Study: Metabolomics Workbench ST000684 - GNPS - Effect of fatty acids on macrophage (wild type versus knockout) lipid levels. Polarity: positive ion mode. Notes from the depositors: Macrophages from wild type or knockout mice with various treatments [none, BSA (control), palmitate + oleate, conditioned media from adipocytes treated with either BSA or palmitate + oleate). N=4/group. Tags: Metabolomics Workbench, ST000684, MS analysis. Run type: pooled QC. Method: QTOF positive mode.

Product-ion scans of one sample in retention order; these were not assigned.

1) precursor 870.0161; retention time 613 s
M/Z,Height
233.1856,30.9
313.2839,19.7
523.4621,21.7
549.4991,36.8
551.4987,58.4
571.4666,52.2
572.5750,23.7
573.4875,84.8
575.4938,63.7
577.5145,34.5
579.5081,23.3
597.4913,56.8
599.4938,36.2
601.5212,28.8
603.5402,57.6
625.5143,55.7
811.6389,22.1
853.7315,100.0

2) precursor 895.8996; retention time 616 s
M/Z,Height
88.1133,7.2
293.2257,2.9
311.2371,5.4
313.2735,5.8
549.4904,5.1
551.5056,100.0
575.5071,10.8
577.5212,8.1
578.5156,1.9
597.4891,5.5
599.5038,9.0
601.5186,2.7
623.5024,49.1
827.7097,2.6
830.6656,2.3
860.7111,2.2
878.7543,3.1
879.7438,18.2

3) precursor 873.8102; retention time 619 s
M/Z,Height
287.2364,9.1
313.2737,12.5
314.2764,6.5
551.5032,63.3
552.5065,100.0
573.4874,9.3
574.4911,17.7
575.5033,43.4
576.5068,34.9
577.5181,19.6
578.5222,23.4
599.5034,34.5
600.5071,73.7
601.5186,13.0
602.5210,8.0
603.5350,12.2
838.7354,6.0
856.7484,47.7

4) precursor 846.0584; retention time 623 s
M/Z,Height
547.4706,52.2
549.4871,100.0
551.4706,5.8
551.5084,37.1
563.5099,5.9
573.4883,66.7
575.4783,9.9
575.5128,50.1
577.4943,5.9
579.5312,11.9
601.5170,49.4
601.5495,9.1
603.5545,8.1
788.7650,9.2
811.7184,9.4
828.7361,9.5
828.8336,9.5
829.8294,21.3

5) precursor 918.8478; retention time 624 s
M/Z,Height
88.1124,4.1
612.8857,10.3
613.8916,100.0
614.8958,95.1
615.8992,9.8
916.4180,1.4
918.8470,24.8

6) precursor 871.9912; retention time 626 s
M/Z,Height
551.5018,8.9
572.5776,7.1
573.4877,23.0
574.4921,11.0
574.5966,6.7
575.4984,100.0
577.5057,7.6
577.5353,7.0
599.5029,68.5
601.5068,8.6
601.5292,10.7
605.5467,5.0
837.7137,4.9
853.7153,5.0
854.7458,12.9
854.8268,4.2
855.7400,17.0
855.7714,9.3

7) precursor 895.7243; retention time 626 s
M/Z,Height
262.2523,1.0
263.2524,0.6
264.2675,7.6
265.2722,3.0
392.3905,0.5
393.3936,0.6
613.5097,0.7
613.5997,0.9
614.6243,3.8
615.6230,10.2
881.7309,0.7
895.7289,100.0

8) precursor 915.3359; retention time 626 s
M/Z,Height
59.0627,3.2
609.8691,4.0
610.8752,44.1
611.8818,47.7
612.8873,31.3
613.8930,12.3
614.8961,1.7
896.8785,0.7
897.8863,2.5
915.3366,100.0

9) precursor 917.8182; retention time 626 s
M/Z,Height
611.8817,1.7
612.8878,28.2
613.8927,100.0
614.8995,17.9
615.9005,1.1
917.8163,16.7

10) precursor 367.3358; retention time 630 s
M/Z,Height
88.1124,100.0
89.1156,33.1
119.0831,1.4
133.1016,1.4
145.1024,1.6
147.1164,2.3
159.1164,3.1
161.1308,1.5
199.1467,2.0
213.1607,1.8
215.1788,1.5
227.1803,2.0
241.1948,1.9
255.2099,4.2
259.2365,1.2
280.0958,1.9
322.3139,2.0
367.3342,44.9

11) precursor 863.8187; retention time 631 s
M/Z,Height
561.4907,6.5
562.4915,11.0
563.5047,48.4
564.5060,100.0
565.5187,33.8
566.5224,52.9
575.5041,23.2
576.5065,49.4
577.5188,27.7
578.5237,47.2
589.5190,41.6
590.5228,86.3
591.5358,6.5
592.5424,12.2
603.5364,13.7
604.5357,36.4
606.5535,11.6
846.7642,5.3

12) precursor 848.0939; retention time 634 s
M/Z,Height
239.2435,2.4
548.4883,2.1
549.4863,62.5
550.4774,4.1
551.5058,54.3
573.4823,3.6
574.4803,1.7
574.5016,3.1
575.5051,100.0
576.5016,5.9
577.5183,29.1
602.5251,1.7
603.5289,14.2
830.7385,3.0
830.8231,4.5
831.7557,2.8
831.8088,3.0
846.0598,1.5

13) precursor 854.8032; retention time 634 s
M/Z,Height
551.4984,2.3
552.5109,6.7
553.5107,12.7
554.5120,18.1
555.5166,8.5
573.4889,0.8
577.5176,1.3
578.5235,8.6
579.5275,21.2
580.5289,34.3
581.5323,19.6
581.5845,0.6
582.5434,0.7
599.4971,0.9
608.5558,0.7
608.5786,0.6
837.7780,1.3
854.7999,100.0

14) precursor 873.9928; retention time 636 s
M/Z,Height
261.2162,3.8
573.4897,9.9
574.4920,17.3
574.5930,4.9
575.5038,100.0
576.5071,49.4
577.5192,80.5
578.5278,5.5
599.5040,16.6
600.5064,36.3
601.5164,69.8
602.5236,11.4
603.5383,14.0
856.7443,24.7
856.8532,6.3
857.7462,5.2
857.7709,12.1
873.9845,3.8

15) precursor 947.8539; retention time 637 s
M/Z,Height
88.1127,100.0
89.1159,10.6
611.8856,6.2
612.8917,6.9
643.9351,14.3
644.9398,15.4
645.9507,4.0
944.8591,3.6

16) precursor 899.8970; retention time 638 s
M/Z,Height
575.5166,9.5
576.5043,7.5
577.5240,8.7
578.5128,11.8
579.5470,31.7
599.5045,34.4
600.5142,42.3
600.6175,14.1
601.5176,100.0
602.5222,73.4
603.5358,58.8
604.5377,9.1
605.5638,10.5
882.7463,10.2
882.7822,31.3
883.7643,17.8
883.7957,7.8
899.9086,23.5

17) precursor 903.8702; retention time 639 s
M/Z,Height
263.2370,2.8
265.2521,3.2
339.2897,2.9
575.5021,2.5
576.5073,4.2
577.5196,3.7
578.5239,6.5
601.5192,40.7
602.5229,63.6
603.5339,70.9
604.5369,100.0
605.5507,38.6
606.5530,56.6
629.5516,5.3
630.5553,12.2
868.7858,3.9
886.7957,27.2
900.9366,3.3

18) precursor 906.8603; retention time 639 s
M/Z,Height
576.5067,10.1
577.5088,12.4
578.5239,3.3
601.5234,3.5
602.5242,11.6
603.5273,34.6
604.5328,67.3
605.5386,90.0
606.5457,100.0
607.5494,82.7
608.5625,37.3
609.5654,25.7
623.5039,3.6
625.5174,7.5
631.5643,4.6
632.5657,9.2
633.5709,10.3
889.8009,18.0

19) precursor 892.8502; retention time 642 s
M/Z,Height
577.5182,15.2
578.5239,12.5
579.5253,12.4
589.5197,3.8
590.5242,12.7
591.5322,38.9
592.5391,86.9
593.5428,100.0
594.5546,8.5
595.5543,9.1
603.5356,12.8
604.5391,45.2
605.5430,56.0
606.5509,7.1
607.5577,7.7
618.5540,13.5
619.5593,24.6
875.7943,8.5

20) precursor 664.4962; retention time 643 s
M/Z,Height
233.2241,2.2
257.2223,1.9
367.3374,4.3
369.3499,100.0
384.1357,3.1
439.2067,2.2
440.1959,2.1
495.2673,6.3
496.2567,5.7
496.2787,5.6
549.4915,1.8
552.3278,8.6
607.3935,3.3
608.4014,15.6
629.5294,12.5
629.5633,2.8
647.5690,4.7
647.6920,3.5

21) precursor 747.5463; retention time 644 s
M/Z,Height
135.1143,5.0
147.1163,8.4
161.1312,7.1
163.1500,3.0
175.1463,4.3
189.1633,4.3
201.1696,3.5
229.1898,3.9
243.2120,4.0
257.2352,3.7
259.2368,2.7
313.2899,2.6
319.1936,89.7
369.3519,100.0
379.2146,33.4
379.2822,15.8
715.7633,7.5
729.8182,3.0

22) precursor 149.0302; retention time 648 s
M/Z,Height
65.0402,94.2
80.0250,2.4
93.0335,56.0
121.0281,100.0

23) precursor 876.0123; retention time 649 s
M/Z,Height
263.2371,1.7
264.2449,1.1
265.2477,1.4
339.2916,1.3
551.5034,2.0
575.5039,23.1
576.5040,44.5
576.6084,1.0
577.5178,100.0
578.5223,38.0
579.5349,9.3
601.5154,16.9
602.5245,43.0
602.6292,1.1
603.5377,47.6
604.5400,5.1
858.7734,9.2
859.8057,1.0

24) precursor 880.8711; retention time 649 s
M/Z,Height
239.2366,1.1
265.2540,1.5
266.2561,1.2
551.5056,14.3
552.5081,1.6
553.5131,1.4
577.5204,25.9
578.5245,76.2
579.5290,96.9
580.5392,74.7
581.5427,78.7
605.5520,21.6
606.5558,74.8
607.5602,100.0
608.5637,2.7
609.5726,1.6
863.8024,4.5
878.0103,2.2

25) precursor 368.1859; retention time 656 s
M/Z,Height
88.1126,100.0
89.0773,2.1
89.1157,38.2
90.1184,11.3
102.1237,1.8
102.1337,4.5
116.1396,2.4
128.9511,3.4
133.1031,3.4
268.1335,1.2
280.1634,1.2
281.0974,3.7
323.3194,9.3
327.2957,5.3

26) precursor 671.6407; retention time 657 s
M/Z,Height
147.1144,2.1
148.1178,3.0
149.1285,2.2
216.1850,1.5
217.1949,1.8
244.2102,1.7
248.2398,2.2
258.2336,1.3
259.2377,1.5
288.2720,1.9
369.3515,26.3
370.1817,2.5
370.3564,84.6
371.3570,100.0
372.3639,49.5
547.0327,2.0
654.6172,2.3
671.6431,68.2

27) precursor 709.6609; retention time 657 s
M/Z,Height
59.0613,36.0
88.1167,18.4
133.0849,11.3
594.5154,23.9
709.6536,100.0

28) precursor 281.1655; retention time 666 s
M/Z,Height
93.0338,1.2
94.0390,1.0
121.0294,4.0
122.0334,3.2
123.0359,3.6
149.0237,57.8
150.0267,85.1
151.0280,100.0
205.0837,4.6
206.0883,9.2
207.0922,18.8
281.1644,24.1

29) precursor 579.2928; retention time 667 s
M/Z,Height
301.1416,100.0
579.2927,14.3

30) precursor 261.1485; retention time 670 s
M/Z,Height
54.9879,7.3
84.9685,9.1
98.9748,100.0
99.9741,4.9
99.9815,33.5
140.0000,38.0
141.0045,26.4
142.0856,5.9
156.9837,24.7
159.0208,18.7
159.9990,25.0
160.0365,90.5
200.0551,20.9
201.0535,42.0
201.0645,21.0
226.1915,14.8
242.9731,38.5
261.1497,23.9

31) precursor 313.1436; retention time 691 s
M/Z,Height
69.0715,1.5
91.0541,60.1
105.0282,4.0
109.1029,1.6
133.0910,1.4
133.1032,1.8
149.0229,100.0
205.0829,29.2
222.1257,1.8
239.0710,3.6
245.2205,2.5
255.0723,1.9
269.0310,6.5
281.2456,1.3
295.2599,2.7
296.2096,3.4
296.2169,1.4
313.1449,34.9

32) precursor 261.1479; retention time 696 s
M/Z,Height
59.9330,13.3
98.9750,100.0
99.9772,25.7
118.9735,14.0
139.9996,54.8
142.0364,28.1
159.0383,54.1
159.9965,24.4
160.0343,16.3
164.9504,49.6
177.0826,22.8
188.1292,5.9
201.0230,66.9
220.0939,6.4
242.9481,20.1
242.9661,13.4
242.9770,46.8

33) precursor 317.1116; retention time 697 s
M/Z,Height
88.1132,2.4
102.1312,1.7
105.0239,2.1
128.9521,2.6
174.1013,2.2
248.9706,1.5
254.9900,1.5
256.9666,6.2
257.1255,1.2
272.9568,1.6
272.9929,1.2
273.0209,1.2
273.0558,1.2
282.2439,1.6
282.2714,1.6
299.1653,3.3
300.2588,1.2
317.1144,100.0

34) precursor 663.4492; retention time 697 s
M/Z,Height
301.1524,1.6
302.1424,0.9
369.3458,1.8
383.1448,4.6
385.1483,1.2
385.1763,1.0
439.2040,7.6
493.6920,1.5
495.2673,21.8
526.8842,2.1
543.9386,0.9
551.3342,23.3
603.0529,0.7
603.8417,1.8
603.9544,0.7
607.3912,35.6
645.8791,1.7
663.4551,100.0

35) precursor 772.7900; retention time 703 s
M/Z,Height
97.1011,1.6
111.1160,1.6
125.1314,1.4
184.0723,1.3
279.2318,2.8
298.2735,2.3
301.1395,1.1
413.2644,3.4
475.5230,31.7
492.5479,5.2
517.4934,1.5
531.5129,1.4
571.6180,3.1
643.6386,3.2
671.5809,1.3
691.4374,1.2
755.7658,66.7
772.7929,100.0

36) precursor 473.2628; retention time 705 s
M/Z,Height
59.0623,14.7
88.1125,2.4
102.1321,1.2
301.1422,6.5
303.1482,1.0
378.9056,1.2
378.9314,1.9
390.2053,2.1
412.9075,1.8
412.9286,1.2
412.9781,1.7
413.2684,54.1
414.2657,3.3
414.2896,3.3
415.2790,2.9
438.9336,1.8
456.3833,1.0
473.2649,100.0

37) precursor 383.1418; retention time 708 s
M/Z,Height
102.1277,1.4
103.1307,1.1
301.1411,100.0
383.1461,10.0

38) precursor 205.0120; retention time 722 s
M/Z,Height
57.0717,1.2
65.0411,2.2
78.9527,1.5
93.0335,2.4
119.9780,1.5
121.0279,6.6
122.9413,4.2
127.9555,2.2
128.9555,1.6
149.0225,100.0
163.9671,12.3
169.9660,2.8
170.9675,3.1
186.9910,2.6
187.9922,2.0
205.0132,23.5

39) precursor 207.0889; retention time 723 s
M/Z,Height
65.9269,10.3
80.9496,17.8
100.0067,2.4
105.0296,5.5
121.9750,13.9
123.0897,6.8
124.9373,33.0
146.9701,2.4
147.0530,4.2
150.0292,4.0
151.0296,20.3
162.9928,4.4
164.9602,4.4
165.0635,4.4
165.1408,6.5
165.9308,3.5
165.9641,100.0
172.0978,4.5

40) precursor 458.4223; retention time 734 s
M/Z,Height
88.1121,100.0
102.1264,4.5
121.0626,4.0
153.0158,4.2
279.1673,4.7
301.1385,8.9
315.1801,24.2
357.1509,4.5
380.8688,4.1
380.9222,6.8
398.2969,40.6
405.3260,5.6
423.3147,4.9
440.8856,5.0
441.3217,50.9
441.3747,3.8
441.3929,3.8
458.4213,88.7

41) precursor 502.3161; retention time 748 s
M/Z,Height
88.1132,31.2
89.0624,3.2
111.0937,3.7
133.0867,4.0
177.1132,2.7
247.2034,6.4
291.2303,7.1
301.1413,4.3
329.0841,4.9
359.2020,12.4
359.2165,7.0
381.9163,2.9
417.0103,2.7
423.8881,3.1
441.9854,2.8
467.4095,2.9
485.3487,50.4
502.3185,100.0
